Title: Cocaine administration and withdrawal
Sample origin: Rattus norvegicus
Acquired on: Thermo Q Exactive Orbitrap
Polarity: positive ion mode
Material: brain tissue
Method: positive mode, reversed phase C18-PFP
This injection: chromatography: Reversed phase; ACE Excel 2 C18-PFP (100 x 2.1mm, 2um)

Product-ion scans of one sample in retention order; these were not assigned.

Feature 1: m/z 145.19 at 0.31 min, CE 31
<m_z>85.14 86.13 99.11 103.19 127.05</m_z>
<abundance>999 60 35 50 467</abundance>

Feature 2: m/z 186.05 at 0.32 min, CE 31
<m_z>77.08 95.08 97.17 100.16 104.06 110.06 111.12 120.01 123.21 125.04 126.19 129.12 138.20 139.17 140.27 141.07 142.23 143.10 149.17 151.09 153.15 154.16 157.10 158.13 167.07 168.26 169.11 170.11</m_z>
<abundance>58 89 24 23 77 508 82 110 176 51 34 21 62 170 76 37 35 180 51 124 31 22 180 60 781 455 605 999</abundance>

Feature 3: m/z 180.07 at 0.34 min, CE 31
<m_z>105.10 121.21 123.14 132.03 133.14 134.15 135.13 137.17 138.11 145.12 146.99 149.92 151.12 152.09 161.15 162.05 163.07 164.28 165.23</m_z>
<abundance>36 22 27 52 442 537 130 33 131 44 22 24 124 175 97 308 999 24 26</abundance>

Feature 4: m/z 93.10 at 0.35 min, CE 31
<m_z>57.19 75.15</m_z>
<abundance>122 999</abundance>

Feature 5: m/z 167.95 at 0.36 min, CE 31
<m_z>81.19 83.21 86.17 95.26 97.22 105.16 106.68 107.31 108.48 109.09 111.15 121.12 122.10 123.04 124.08 125.18 126.04 131.19 133.28 134.97 136.18 139.08 140.14 141.12 147.99 149.13 150.04 151.14</m_z>
<abundance>38 30 24 54 37 115 75 140 39 85 47 612 258 220 97 173 97 64 37 45 22 378 426 28 39 806 999 573</abundance>

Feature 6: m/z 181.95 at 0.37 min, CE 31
<m_z>105.04 123.18 133.15 134.13 135.15 136.20 138.08 139.21 153.06 154.13 162.03 163.15 164.03 165.07</m_z>
<abundance>33 22 536 999 427 81 133 29 25 82 27 141 223 38</abundance>

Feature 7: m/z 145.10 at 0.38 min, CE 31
<m_z>85.12 86.14 99.14 103.13 127.09</m_z>
<abundance>999 58 32 45 477</abundance>

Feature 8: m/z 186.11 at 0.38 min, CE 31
<m_z>75.12 77.14 95.07 104.16 110.09 111.13 120.07 123.22 125.18 126.23 129.13 138.15 139.16 140.14 141.19 142.98 144.03 149.23 150.35 151.18 153.04 154.12 157.07 158.16 167.11 168.17 169.06 170.01</m_z>
<abundance>23 69 109 114 402 74 112 139 36 23 22 55 119 86 32 168 23 62 39 98 27 23 186 42 659 277 701 999</abundance>

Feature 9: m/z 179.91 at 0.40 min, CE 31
<m_z>105.11 109.18 119.20 120.25 121.14 123.07 132.19 133.08 134.14 135.17 136.17 137.21 138.09 144.11 145.02 147.02 147.98 149.08 151.05 152.08 161.07 162.08 163.14 165.15</m_z>
<abundance>59 20 24 20 36 46 94 446 197 53 34 54 32 23 38 86 24 22 219 212 177 510 999 55</abundance>

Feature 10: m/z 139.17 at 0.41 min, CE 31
<m_z>81.10 83.12 93.18 95.13 111.10 121.08 122.13</m_z>
<abundance>37 84 41 73 23 999 25</abundance>

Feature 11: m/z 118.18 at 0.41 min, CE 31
<m_z>58.18 59.24 71.32 72.13 73.20 75.07 86.13 87.04 89.17 90.19 98.96 100.11 101.14 118.18</m_z>
<abundance>36 56 61 999 39 70 47 23 26 129 50 433 149 95</abundance>

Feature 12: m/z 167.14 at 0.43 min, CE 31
<m_z>81.21 93.17 95.17 97.03 103.11 105.08 107.09 109.17 111.05 116.22 120.07 121.11 122.09 123.04 124.12 125.10 126.05 130.05 131.29 135.04 136.05 138.14 139.12 140.11 147.16 148.19 149.07 150.15</m_z>
<abundance>43 25 50 31 22 139 150 96 66 25 435 839 70 214 71 157 43 57 89 121 39 210 370 90 23 207 999 270</abundance>

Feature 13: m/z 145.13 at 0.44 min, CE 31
<m_z>85.14 86.11 99.20 103.21 127.07</m_z>
<abundance>999 61 34 45 470</abundance>

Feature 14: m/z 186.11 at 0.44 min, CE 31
<m_z>77.05 95.09 100.14 104.18 109.21 110.14 111.20 120.07 123.13 124.96 126.13 138.16 139.16 140.15 141.08 142.98 144.02 146.13 149.15 150.09 151.14 152.99 157.21 158.07 167.10 168.28 169.07 170.03</m_z>
<abundance>73 104 24 104 25 480 53 120 164 45 47 59 167 104 57 207 26 26 55 29 120 35 150 79 764 487 619 999</abundance>

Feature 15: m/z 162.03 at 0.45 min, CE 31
<m_z>73.10 86.35 87.19 97.19 99.40 101.14 102.09 105.00 113.19 115.07 116.12 117.14 118.18 119.13 120.20 121.20 125.07 129.12 130.04 131.02 132.00 133.19 134.13 135.12 143.08 144.02 145.07 145.98</m_z>
<abundance>31 80 118 50 47 95 57 210 33 170 170 198 97 198 30 127 110 70 242 85 266 158 113 96 597 999 504 92</abundance>

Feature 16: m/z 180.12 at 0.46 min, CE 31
<m_z>105.22 121.18 123.23 132.14 133.15 134.14 135.20 137.08 138.25 145.09 151.07 152.11 153.20 161.15 162.08 163.13 164.27 165.14</m_z>
<abundance>33 22 30 53 481 600 136 24 194 41 107 169 30 118 322 999 55 21</abundance>

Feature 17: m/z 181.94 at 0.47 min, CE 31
<m_z>105.10 123.17 133.14 134.16 135.12 136.22 138.14 139.17 153.11 154.13 162.03 163.25 164.06 165.09</m_z>
<abundance>36 21 491 999 423 64 124 25 30 88 29 145 187 37</abundance>

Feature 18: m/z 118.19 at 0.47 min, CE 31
<m_z>58.15 59.22 71.27 72.16 73.13 75.04 76.18 85.18 86.17 90.09 91.13 99.12 100.08 101.08 118.15</m_z>
<abundance>40 36 44 999 25 67 29 23 31 85 38 57 379 136 70</abundance>

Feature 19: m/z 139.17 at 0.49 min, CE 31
<m_z>81.18 83.10 93.07 95.10 111.14 121.09 122.20</m_z>
<abundance>35 84 41 70 29 999 31</abundance>

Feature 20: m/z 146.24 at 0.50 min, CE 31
<m_z>58.20 72.14 75.23 85.13 86.16 112.14 127.10 128.35 129.18 136.76</m_z>
<abundance>29 498 239 268 46 119 126 53 999 36</abundance>

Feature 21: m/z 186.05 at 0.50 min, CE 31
<m_z>77.13 95.08 97.13 100.15 104.14 110.10 111.15 115.19 120.05 123.17 125.07 126.08 138.17 139.12 140.10 141.13 142.92 144.07 149.14 151.15 152.92 154.04 157.15 158.20 167.07 168.21 169.07 170.01</m_z>
<abundance>92 117 29 26 113 432 78 22 100 118 34 48 81 202 80 37 206 23 75 106 37 26 227 58 813 443 617 999</abundance>

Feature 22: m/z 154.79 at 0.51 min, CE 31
<m_z>81.10 83.12 93.16 94.15 95.13 96.28 97.06 98.55 99.23 107.11 108.13 109.16 110.26 111.15 112.13 113.17 117.21 122.06 123.22 125.54 126.20 127.18 135.40 136.05 137.09 138.12 145.55</m_z>
<abundance>35 33 105 31 158 53 38 31 41 27 113 537 203 47 87 84 22 31 76 23 134 174 61 807 999 79 109</abundance>

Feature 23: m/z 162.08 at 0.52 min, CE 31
<m_z>72.20 73.12 86.19 87.10 97.11 101.15 105.13 107.09 113.09 115.08 116.01 117.04 118.03 119.08 121.13 125.08 129.21 130.08 131.18 132.07 133.07 134.08 135.15 143.01 144.07 145.05 146.10 152.69</m_z>
<abundance>41 59 72 133 52 52 205 62 47 591 267 360 81 272 117 56 68 158 85 236 278 187 125 465 999 549 86 198</abundance>

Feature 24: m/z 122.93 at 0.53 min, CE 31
<m_z>57.20 67.15 79.01 81.17 93.11 94.17 95.09 100.08 104.55 105.22 113.29 114.78 123.23</m_z>
<abundance>187 146 249 999 33 117 629 22 471 593 74 88 57</abundance>

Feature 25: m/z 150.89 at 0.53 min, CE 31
<m_z>107.12 109.04 123.13 126.83 131.99 132.97</m_z>
<abundance>201 129 137 39 141 999</abundance>

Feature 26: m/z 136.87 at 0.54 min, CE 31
<m_z>81.11 91.05 93.11 94.25 95.25 97.20 100.18 104.11 107.00 108.03 109.17 117.16 117.97 118.99 120.50 128.31</m_z>
<abundance>32 112 136 21 118 21 30 30 23 147 165 55 999 288 41 25</abundance>

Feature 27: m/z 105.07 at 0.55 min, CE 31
<m_z>87.17</m_z>
<abundance>999</abundance>

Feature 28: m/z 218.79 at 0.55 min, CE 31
<m_z>200.87 218.81</m_z>
<abundance>999 63</abundance>

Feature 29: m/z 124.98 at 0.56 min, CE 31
<m_z>58.20 81.13 84.53 85.14 91.17 97.13 98.14 99.13 101.90 106.24 107.15 108.16 115.14 116.11</m_z>
<abundance>39 49 66 109 30 123 171 47 27 62 98 41 999 26</abundance>

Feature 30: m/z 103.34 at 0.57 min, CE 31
<m_z>85.04 86.15</m_z>
<abundance>91 999</abundance>
